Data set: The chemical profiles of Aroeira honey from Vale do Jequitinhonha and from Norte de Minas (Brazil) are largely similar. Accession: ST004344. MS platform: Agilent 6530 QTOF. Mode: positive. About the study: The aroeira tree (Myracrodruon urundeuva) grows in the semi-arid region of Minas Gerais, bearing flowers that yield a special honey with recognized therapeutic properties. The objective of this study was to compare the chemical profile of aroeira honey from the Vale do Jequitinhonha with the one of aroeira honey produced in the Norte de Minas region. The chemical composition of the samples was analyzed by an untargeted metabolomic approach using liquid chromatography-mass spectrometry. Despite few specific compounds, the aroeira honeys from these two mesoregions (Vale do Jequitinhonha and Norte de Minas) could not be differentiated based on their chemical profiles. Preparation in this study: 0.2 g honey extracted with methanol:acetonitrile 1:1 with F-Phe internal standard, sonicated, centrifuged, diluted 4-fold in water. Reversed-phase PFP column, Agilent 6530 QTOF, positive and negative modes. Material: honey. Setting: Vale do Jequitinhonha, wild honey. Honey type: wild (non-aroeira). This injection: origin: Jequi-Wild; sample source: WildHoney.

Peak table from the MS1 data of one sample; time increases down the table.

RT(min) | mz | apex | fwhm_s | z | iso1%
11.37 | 348.086 | 1.4e3 | 43 | - | -
11.37 | 417.207 | 9.9e2 | 16 | - | -
11.37 | 144.978 | 9.6e2 | 8 | - | -
11.38 | 317.122 | 1.1e3 | 6 | - | -
11.38 | 223.131 | 1.0e3 | 3 | - | -
11.38 | 317.159 | 9.3e2 | 4 | - | -
11.39 | 350.103 | 1.7e3 | 12 | - | -
11.39 | 239.090 | 1.3e3 | 8 | - | -
11.39 | 124.991 | 1.1e3 | 11 | - | -
11.39 | 243.119 | 1.0e3 | 4 | - | -
11.39 | 293.140 | 9.9e2 | 4 | - | -
11.40 | 179.071 | 1.5e3 | 6 | - | -
11.40 | 163.121 | 1.2e3 | 5 | - | -
11.40 | 149.097 | 1.1e3 | 4 | - | -
11.40 | 133.065 | 1.0e3 | 15 | - | -
11.40 | 403.133 | 9.7e2 | 14 | - | -
11.40 | 369.186 | 9.6e2 | 5 | - | -
11.41 | 347.171 | 1.7e3 | 18 | - | -
11.41 | 406.249 | 1.1e3 | 5 | - | -
11.41 | 303.146 | 1.1e3 | 6 | - | -
11.41 | 133.051 | 1.1e3 | 5 | - | -
11.41 | 161.097 | 1.1e3 | 9 | - | -
11.41 | 205.016 | 1.1e3 | 2 | - | -
11.41 | 149.115 | 8.8e2 | 5 | - | -
11.41 | 597.310 | 3.0e3 | 5 | 1 | 34
11.41 | 247.130 | 2.8e3 | 4 | - | -
11.41 | 237.080 | 2.1e3 | 4 | - | -
11.41 | 255.120 | 2.0e3 | 7 | - | -
11.41 | 127.038 | 1.6e3 | 7 | - | -
11.41 | 265.022 | 1.4e3 | 13 | - | -
11.41 | 114.091 | 1.1e3 | 10 | - | -
11.41 | 313.178 | 1.0e3 | 5 | - | -
11.42 | 217.109 | 1.1e3 | 13 | - | -
11.42 | 331.102 | 1.0e3 | 10 | - | -
11.42 | 308.093 | 9.9e2 | 4 | - | -
11.42 | 395.165 | 9.4e2 | 7 | - | -
11.43 | 267.110 | 1.9e3 | 4 | - | -
11.43 | 633.142 | 1.6e3 | 5 | 1 | 37
11.43 | 123.116 | 1.6e3 | 19 | - | -
11.43 | 261.044 | 1.2e3 | 13 | - | -
11.43 | 153.138 | 1.0e3 | 7 | - | -
11.44 | 254.114 | 2.4e3 | 5 | - | -
11.44 | 150.127 | 2.0e3 | 14 | - | -
11.44 | 303.150 | 1.2e3 | 9 | - | -
11.44 | 223.063 | 1.1e3 | 9 | - | -
11.44 | 303.052 | 9.1e2 | 6 | - | -
11.45 | 488.269 | 1.5e3 | 5 | - | -
11.45 | 339.227 | 1.1e3 | 3 | - | -
11.45 | 289.130 | 1.0e3 | 19 | - | -
11.46 | 128.952 | 1.8e3 | 15 | - | -
11.46 | 205.086 | 1.5e3 | 8 | - | -
11.46 | 204.982 | 9.2e2 | 13 | - | -
11.47 | 371.167 | 2.2e3 | 8 | - | -
11.47 | 251.119 | 1.9e3 | 2 | - | -
11.47 | 194.119 | 1.3e3 | 4 | - | -
11.47 | 161.060 | 2.0e3 | 18 | - | -
11.47 | 211.132 | 1.8e3 | 4 | - | -
11.48 | 141.958 | 1.2e3 | 28 | - | -
11.48 | 365.111 | 9.9e2 | 5 | - | -
11.48 | 124.041 | 9.8e2 | 6 | - | -
11.48 | 134.895 | 9.8e2 | 5 | - | -
11.49 | 241.944 | 2.2e3 | 47 | - | -
11.49 | 273.101 | 1.2e3 | 7 | - | -
11.49 | 155.108 | 1.2e3 | 8 | - | -
11.49 | 391.285 | 1.2e3 | 31 | - | -
11.50 | 429.151 | 1.3e3 | 5 | - | -
11.50 | 127.023 | 1.1e3 | 5 | - | -
11.51 | 146.061 | 1.7e3 | 7 | - | -
11.51 | 317.195 | 1.3e3 | 12 | - | -
11.51 | 126.968 | 1.3e3 | 14 | - | -
11.51 | 120.954 | 9.1e2 | 9 | - | -
11.52 | 297.240 | 2.7e3 | 52 | - | -
11.52 | 163.076 | 2.4e3 | 11 | - | -
11.52 | 313.176 | 8.9e2 | 8 | - | -
11.52 | 104.107 | 1.1e3 | 5 | - | -
11.52 | 368.067 | 1.0e3 | 7 | - | -
11.52 | 307.118 | 9.7e2 | 7 | - | -
11.53 | 149.097 | 1.4e3 | 8 | - | -
11.53 | 139.113 | 1.0e3 | 3 | - | -
11.53 | 147.045 | 9.4e2 | 11 | - | -
11.53 | 373.211 | 9.0e2 | 5 | - | -
11.54 | 225.148 | 2.7e3 | 3 | - | -
11.54 | 392.184 | 1.2e3 | 4 | - | -
11.54 | 149.113 | 9.0e2 | 4 | - | -
11.55 | 303.146 | 1.8e3 | 22 | - | -
11.55 | 381.188 | 1.8e3 | 4 | - | -
11.55 | 159.083 | 1.6e3 | 27 | - | -
11.55 | 410.178 | 1.2e3 | 4 | - | -
11.55 | 745.421 | 1.2e3 | 3 | - | -
11.55 | 270.120 | 1.2e3 | 5 | - | -
11.55 | 384.708 | 1.1e3 | 4 | - | -
11.55 | 473.828 | 9.4e2 | 36 | - | -
11.56 | 171.150 | 2.7e3 | 5 | - | -
11.56 | 393.298 | 2.7e3 | 22 | - | -
11.56 | 235.095 | 1.7e3 | 7 | - | -
11.56 | 124.991 | 1.3e3 | 9 | - | -
11.56 | 306.999 | 1.2e3 | 8 | - | -
11.56 | 217.104 | 1.2e3 | 3 | - | -
11.56 | 247.090 | 1.2e3 | 6 | - | -
11.56 | 253.142 | 1.2e3 | 10 | - | -
11.56 | 254.106 | 1.2e3 | 5 | - | -
11.56 | 317.119 | 1.1e3 | 14 | - | -
11.56 | 389.182 | 1.1e3 | 4 | - | -
11.56 | 268.119 | 1.1e3 | 5 | - | -
11.56 | 443.800 | 1.0e3 | 17 | - | -
11.56 | 285.131 | 9.7e2 | 17 | - | -
11.56 | 241.115 | 9.4e2 | 6 | - | -
11.57 | 315.160 | 3.0e3 | 5 | - | -
11.57 | 325.036 | 2.3e3 | 6 | - | -
11.57 | 419.156 | 1.4e3 | 4 | - | -
11.57 | 231.052 | 1.3e3 | 4 | - | -
11.57 | 195.100 | 1.2e3 | 10 | - | -
11.57 | 361.153 | 1.2e3 | 4 | - | -
11.57 | 237.110 | 1.1e3 | 4 | - | -
11.57 | 465.146 | 1.1e3 | 3 | - | -
11.57 | 393.197 | 9.2e2 | 4 | - | -
11.57 | 407.125 | 2.7e3 | 6 | - | -
11.57 | 135.081 | 2.6e3 | 5 | - | -
11.57 | 609.262 | 2.3e3 | 3 | 1 | 60
11.57 | 459.128 | 2.2e3 | 5 | - | -
11.57 | 252.109 | 1.9e3 | 5 | - | -
11.57 | 273.167 | 1.5e3 | 10 | - | -
11.57 | 241.035 | 1.5e3 | 4 | - | -
11.57 | 347.016 | 1.4e3 | 2 | - | -
11.57 | 271.116 | 1.4e3 | 13 | - | -
11.57 | 433.141 | 1.2e3 | 2 | - | -
11.57 | 339.231 | 1.1e3 | 3 | - | -
11.57 | 293.175 | 1.1e3 | 3 | - | -
11.57 | 253.108 | 1.1e3 | 6 | - | -
11.57 | 439.162 | 1.1e3 | 4 | - | -
11.57 | 430.137 | 1.0e3 | 3 | - | -
11.57 | 395.169 | 9.2e2 | 8 | - | -
11.58 | 153.091 | 2.4e3 | 8 | - | -
11.58 | 153.022 | 2.2e3 | 7 | - | -
11.58 | 505.211 | 2.1e3 | 5 | - | -
11.58 | 157.123 | 1.8e3 | 5 | - | -
11.58 | 443.160 | 1.7e3 | 4 | - | -
11.58 | 641.214 | 1.4e3 | 3 | - | -
11.58 | 647.228 | 1.4e3 | 3 | - | -
11.58 | 513.141 | 1.4e3 | 4 | - | -
11.58 | 245.100 | 1.3e3 | 4 | - | -
11.58 | 469.081 | 1.1e3 | 3 | - | -
11.58 | 134.098 | 1.1e3 | 8 | - | -
11.58 | 311.141 | 1.0e3 | 4 | - | -
11.58 | 243.116 | 1.0e3 | 3 | - | -
11.58 | 111.092 | 1.0e3 | 4 | - | -
11.58 | 249.146 | 9.9e2 | 5 | - | -
11.59 | 329.172 | 3.1e3 | 49 | 1 | 32
11.59 | 171.102 | 2.3e3 | 5 | - | -
11.59 | 453.112 | 1.8e3 | 4 | - | -
11.59 | 213.081 | 1.7e3 | 5 | - | -
11.59 | 198.128 | 1.5e3 | 50 | - | -
11.59 | 151.076 | 1.3e3 | 4 | - | -
11.59 | 481.110 | 1.2e3 | 3 | - | -
11.59 | 287.137 | 1.1e3 | 5 | - | -
11.59 | 279.122 | 1.1e3 | 10 | - | -
11.59 | 382.149 | 1.1e3 | 43 | - | -
11.59 | 143.106 | 1.0e3 | 7 | - | -
11.59 | 300.986 | 8.9e2 | 5 | - | -
11.59 | 117.070 | 8.7e2 | 13 | - | -
11.60 | 251.123 | 2.2e3 | 4 | - | -
11.60 | 233.112 | 1.7e3 | 6 | - | -
11.60 | 210.053 | 1.5e3 | 5 | - | -
11.60 | 489.235 | 1.1e3 | 8 | - | -
11.60 | 225.112 | 9.8e2 | 6 | - | -
11.60 | 170.995 | 9.3e2 | 9 | - | -
11.60 | 332.162 | 9.2e2 | 5 | - | -
11.60 | 291.198 | 9.1e2 | 6 | - | -
11.61 | 349.094 | 2.3e3 | 5 | - | -
11.61 | 331.164 | 1.6e3 | 3 | - | -
11.61 | 281.101 | 1.4e3 | 4 | - | -
11.61 | 399.126 | 1.2e3 | 5 | - | -
11.61 | 122.131 | 1.1e3 | 5 | - | -
11.61 | 105.034 | 1.1e3 | 13 | - | -
11.61 | 153.137 | 9.6e2 | 8 | - | -
11.61 | 334.165 | 8.9e2 | 5 | - | -
11.62 | 257.136 | 3.0e3 | 11 | - | -
11.62 | 641.334 | 1.8e3 | 5 | 1 | 42
11.62 | 349.119 | 1.5e3 | 3 | - | -
11.62 | 188.072 | 1.3e3 | 5 | - | -
11.62 | 359.219 | 1.2e3 | 3 | - | -
11.62 | 293.170 | 1.2e3 | 3 | - | -
11.62 | 311.106 | 1.1e3 | 5 | - | -
11.62 | 268.118 | 1.0e3 | 5 | - | -
11.62 | 167.105 | 9.4e2 | 3 | - | -
11.62 | 207.032 | 9.4e2 | 14 | - | -
11.63 | 273.113 | 1.5e3 | 3 | - | -
11.63 | 263.126 | 1.5e3 | 6 | - | -
11.63 | 270.117 | 1.2e3 | 3 | - | -
11.63 | 311.010 | 9.5e2 | 4 | - | -
11.63 | 193.120 | 9.5e2 | 4 | - | -
11.63 | 100.932 | 1.4e3 | 3 | - | -
11.63 | 104.107 | 1.1e3 | 11 | - | -
11.63 | 127.073 | 1.1e3 | 8 | - | -
11.63 | 126.968 | 9.2e2 | 8 | - | -
11.63 | 152.015 | 9.0e2 | 4 | - | -
11.64 | 177.056 | 1.2e3 | 3 | - | -
11.64 | 217.109 | 1.1e3 | 6 | - | -
11.64 | 223.066 | 1.0e3 | 12 | - | -
11.64 | 221.117 | 9.6e2 | 8 | - | -
11.64 | 363.117 | 9.5e2 | 7 | - | -
11.64 | 325.272 | 9.0e2 | 22 | - | -
11.65 | 149.095 | 1.6e3 | 7 | - | -
11.65 | 269.102 | 1.6e3 | 5 | - | -
11.65 | 164.932 | 1.4e3 | 4 | - | -
11.65 | 391.281 | 1.1e3 | 13 | - | -
11.65 | 161.098 | 1.1e3 | 2 | - | -
11.65 | 289.094 | 9.0e2 | 6 | - | -
11.66 | 181.055 | 1.8e3 | 7 | - | -
11.66 | 385.158 | 1.7e3 | 5 | - | -
11.66 | 293.176 | 1.5e3 | 3 | - | -
11.66 | 441.203 | 1.1e3 | 3 | - | -
11.66 | 223.096 | 1.1e3 | 6 | - | -
11.66 | 325.032 | 9.3e2 | 4 | - | -
11.67 | 191.105 | 1.9e3 | 7 | - | -
11.67 | 331.174 | 1.3e3 | 3 | - | -
11.67 | 383.187 | 1.2e3 | 6 | - | -
11.67 | 111.089 | 1.2e3 | 9 | - | -
11.67 | 281.043 | 1.1e3 | 9 | - | -
11.67 | 135.044 | 8.9e2 | 5 | - | -
11.68 | 195.092 | 2.5e3 | 5 | - | -
11.68 | 217.081 | 2.1e3 | 6 | - | -
11.68 | 532.298 | 1.6e3 | 4 | - | -
11.68 | 239.090 | 1.1e3 | 18 | - | -
11.68 | 353.163 | 8.7e2 | 3 | - | -
11.68 | 136.112 | 1.7e3 | 6 | - | -
11.68 | 133.050 | 1.2e3 | 11 | - | -
11.68 | 141.960 | 1.1e3 | 9 | - | -
11.69 | 110.071 | 1.1e3 | 24 | - | -
11.70 | 368.070 | 1.2e3 | 13 | - | -
11.71 | 406.217 | 2.5e3 | 5 | 2 | 61
11.71 | 149.049 | 2.5e3 | 5 | - | -
11.71 | 243.122 | 2.1e3 | 7 | - | -
11.71 | 245.079 | 1.2e3 | 11 | - | -
11.71 | 280.155 | 1.2e3 | 6 | - | -
11.72 | 159.083 | 1.8e3 | 12 | - | -
11.72 | 150.127 | 1.5e3 | 15 | - | -
11.72 | 414.198 | 1.4e3 | 3 | - | -
11.72 | 225.020 | 1.1e3 | 13 | - | -
11.72 | 305.157 | 1.1e3 | 28 | - | -
11.72 | 373.186 | 1.0e3 | 8 | - | -
11.72 | 151.076 | 9.9e2 | 5 | - | -
11.72 | 433.185 | 9.3e2 | 5 | - | -
11.73 | 151.113 | 2.7e3 | 5 | - | -
11.73 | 209.153 | 1.9e3 | 4 | - | -
11.73 | 117.073 | 1.1e3 | 5 | - | -
11.74 | 207.139 | 2.9e3 | 5 | - | -
11.74 | 309.128 | 1.1e3 | 9 | - | -
11.74 | 167.108 | 1.1e3 | 4 | - | -
11.74 | 239.129 | 9.1e2 | 6 | - | -
11.74 | 225.150 | 2.0e3 | 5 | - | -
11.74 | 362.192 | 1.7e3 | 4 | - | -
11.74 | 186.126 | 1.1e3 | 5 | - | -
11.74 | 127.074 | 1.1e3 | 5 | - | -
11.74 | 227.163 | 9.3e2 | 4 | - | -
11.75 | 170.998 | 9.8e2 | 7 | - | -
11.75 | 241.143 | 9.7e2 | 10 | - | -
11.75 | 161.096 | 9.1e2 | 5 | - | -
11.75 | 601.155 | 9.1e2 | 3 | - | -
11.76 | 362.197 | 2.0e3 | 4 | - | -
11.76 | 414.268 | 1.3e3 | 19 | - | -
11.76 | 307.112 | 1.3e3 | 16 | - | -
11.76 | 281.175 | 1.2e3 | 10 | - | -
11.76 | 340.213 | 1.2e3 | 4 | - | -
11.76 | 167.034 | 9.5e2 | 34 | - | -
11.77 | 142.122 | 1.7e3 | 6 | - | -
11.77 | 348.086 | 1.6e3 | 16 | - | -
11.77 | 292.201 | 1.1e3 | 7 | - | -
11.77 | 138.100 | 1.1e3 | 7 | - | -
11.77 | 273.221 | 9.6e2 | 3 | - | -
11.77 | 421.202 | 8.7e2 | 9 | - | -
11.78 | 116.975 | 1.1e3 | 6 | - | -
11.78 | 313.178 | 9.7e2 | 6 | - | -
11.78 | 255.123 | 8.8e2 | 6 | - | -
11.79 | 329.170 | 2.3e3 | 5 | - | -
11.79 | 354.177 | 2.0e3 | 4 | - | -
11.79 | 325.124 | 1.4e3 | 7 | - | -
11.79 | 321.130 | 1.4e3 | 7 | - | -
11.79 | 191.002 | 1.2e3 | 5 | - | -
11.79 | 223.064 | 1.0e3 | 13 | - | -
11.79 | 114.093 | 1.0e3 | 6 | - | -
11.79 | 217.110 | 1.0e3 | 6 | - | -
11.79 | 685.358 | 9.6e2 | 3 | - | -
11.79 | 425.211 | 9.0e2 | 7 | - | -
11.79 | 109.076 | 2.1e3 | 33 | - | -
11.79 | 391.174 | 1.7e3 | 7 | - | -
11.79 | 251.125 | 1.1e3 | 8 | - | -
11.80 | 262.238 | 2.9e3 | 5 | 1 | 28
11.80 | 143.064 | 1.5e3 | 7 | - | -
11.80 | 361.217 | 1.3e3 | 12 | - | -
11.80 | 135.043 | 1.2e3 | 6 | - | -
11.80 | 234.207 | 1.1e3 | 4 | - | -
11.80 | 334.163 | 1.1e3 | 4 | - | -
11.80 | 131.086 | 8.9e2 | 3 | - | -
11.81 | 237.110 | 2.3e3 | 6 | - | -
11.81 | 133.099 | 1.3e3 | 9 | - | -
11.81 | 179.074 | 9.7e2 | 10 | - | -
11.81 | 126.968 | 9.3e2 | 7 | - | -
11.81 | 215.126 | 8.9e2 | 9 | - | -
11.82 | 111.045 | 2.1e3 | 9 | - | -
11.82 | 153.130 | 1.9e3 | 6 | - | -
11.82 | 299.059 | 1.4e3 | 6 | - | -
11.82 | 361.100 | 1.1e3 | 26 | - | -
11.82 | 336.106 | 9.6e2 | 10 | - | -
11.82 | 381.084 | 9.4e2 | 6 | - | -
11.83 | 191.107 | 3.3e3 | 5 | - | -
11.83 | 181.123 | 3.2e3 | 6 | - | -
11.83 | 163.114 | 2.4e3 | 5 | - | -
11.83 | 315.106 | 2.0e3 | 6 | - | -
11.83 | 149.098 | 1.7e3 | 9 | - | -
11.83 | 198.149 | 1.5e3 | 5 | - | -
11.83 | 363.112 | 1.4e3 | 15 | - | -
11.83 | 179.107 | 1.2e3 | 6 | - | -
11.84 | 291.197 | 3.2e3 | 10 | - | -
11.84 | 253.107 | 1.9e3 | 4 | - | -
11.84 | 325.128 | 1.5e3 | 3 | - | -
11.84 | 136.022 | 1.2e3 | 6 | - | -
11.84 | 385.122 | 9.4e2 | 4 | - | -
11.84 | 221.120 | 9.1e2 | 9 | - | -
11.84 | 365.116 | 1.9e3 | 6 | - | -
11.84 | 449.791 | 1.7e3 | 35 | - | -
11.84 | 125.061 | 1.4e3 | 6 | - | -
11.84 | 373.183 | 1.2e3 | 5 | - | -
11.84 | 114.090 | 1.1e3 | 5 | - | -
11.85 | 243.158 | 2.3e3 | 4 | - | -
11.85 | 353.160 | 1.3e3 | 10 | - | -
11.85 | 133.050 | 1.1e3 | 12 | - | -
11.85 | 356.179 | 1.1e3 | 12 | - | -
11.85 | 281.043 | 1.0e3 | 6 | - | -
11.85 | 309.128 | 1.0e3 | 6 | - | -
11.85 | 305.066 | 9.8e2 | 5 | - | -
11.85 | 239.126 | 9.1e2 | 14 | - | -
11.85 | 145.101 | 9.0e2 | 7 | - | -
11.86 | 167.110 | 9.0e2 | 8 | - | -
11.87 | 428.232 | 2.8e3 | 5 | - | -
11.87 | 431.174 | 1.7e3 | 5 | - | -
11.87 | 309.207 | 1.1e3 | 7 | - | -
11.87 | 216.980 | 9.2e2 | 18 | - | -
11.87 | 341.148 | 8.8e2 | 3 | - | -
11.88 | 269.104 | 1.1e3 | 9 | - | -
11.88 | 132.103 | 9.6e2 | 13 | - | -
11.88 | 441.301 | 8.8e2 | 6 | - | -
11.89 | 213.149 | 3.1e3 | 8 | - | -
11.89 | 253.141 | 2.9e3 | 10 | - | -
11.89 | 227.164 | 1.8e3 | 3 | - | -
11.89 | 137.097 | 1.8e3 | 11 | - | -
11.89 | 245.077 | 1.6e3 | 12 | - | -
11.89 | 233.079 | 1.2e3 | 5 | - | -
11.89 | 135.045 | 8.8e2 | 11 | - | -
11.90 | 581.277 | 2.9e3 | 5 | 1 | 46
11.90 | 576.320 | 1.1e3 | 5 | - | -
11.90 | 105.034 | 1.1e3 | 12 | - | -
11.90 | 209.153 | 1.1e3 | 4 | - | -
11.90 | 454.203 | 1.0e3 | 4 | - | -
11.90 | 421.075 | 9.6e2 | 5 | - | -
11.90 | 348.087 | 2.2e3 | 13 | - | -
11.90 | 257.234 | 2.0e3 | 4 | - | -
11.90 | 446.799 | 1.3e3 | 13 | - | -
11.90 | 194.118 | 9.2e2 | 3 | - | -
11.91 | 348.122 | 2.4e3 | 29 | - | -
11.91 | 279.062 | 1.6e3 | 11 | - | -
11.91 | 223.096 | 1.4e3 | 15 | - | -
11.91 | 201.020 | 1.2e3 | 4 | - | -
11.91 | 281.046 | 1.2e3 | 14 | - | -
11.92 | 129.103 | 1.8e3 | 10 | - | -
11.92 | 279.066 | 1.6e3 | 6 | - | -
11.92 | 170.998 | 1.4e3 | 11 | - | -
11.92 | 111.091 | 1.4e3 | 10 | - | -
11.92 | 414.273 | 1.4e3 | 13 | - | -
11.92 | 144.102 | 1.2e3 | 15 | - | -
11.92 | 334.156 | 1.2e3 | 7 | - | -
11.92 | 195.101 | 1.0e3 | 6 | - | -
11.93 | 445.797 | 2.9e3 | 123 | - | -
11.93 | 193.159 | 1.2e3 | 26 | - | -
11.93 | 216.121 | 9.2e2 | 4 | - | -
11.94 | 325.126 | 2.2e3 | 10 | - | -
11.94 | 201.124 | 1.9e3 | 11 | - | -
11.94 | 352.098 | 1.7e3 | 24 | - | -
11.94 | 303.148 | 1.4e3 | 9 | - | -
11.94 | 122.134 | 1.2e3 | 5 | - | -
11.94 | 217.105 | 1.1e3 | 16 | - | -
11.94 | 317.156 | 1.1e3 | 5 | - | -
11.95 | 251.120 | 3.1e3 | 5 | - | -
11.95 | 135.080 | 2.5e3 | 5 | - | -
11.95 | 353.158 | 1.3e3 | 7 | - | -
11.95 | 350.233 | 1.2e3 | 3 | - | -
11.95 | 209.114 | 1.2e3 | 4 | - | -
11.95 | 133.101 | 1.0e3 | 12 | - | -
11.95 | 147.082 | 1.0e3 | 3 | - | -
11.95 | 234.149 | 9.9e2 | 8 | - | -
11.95 | 307.113 | 9.5e2 | 9 | - | -
11.95 | 249.110 | 3.0e3 | 5 | - | -
11.95 | 163.075 | 2.9e3 | 5 | - | -
11.95 | 376.198 | 2.1e3 | 5 | - | -
11.95 | 331.105 | 1.8e3 | 12 | - | -
11.95 | 207.103 | 1.6e3 | 6 | - | -
11.95 | 136.113 | 1.4e3 | 7 | - | -
11.95 | 356.177 | 1.1e3 | 8 | - | -
11.96 | 181.086 | 3.3e3 | 5 | 1 | 18
11.96 | 119.086 | 1.5e3 | 11 | - | -
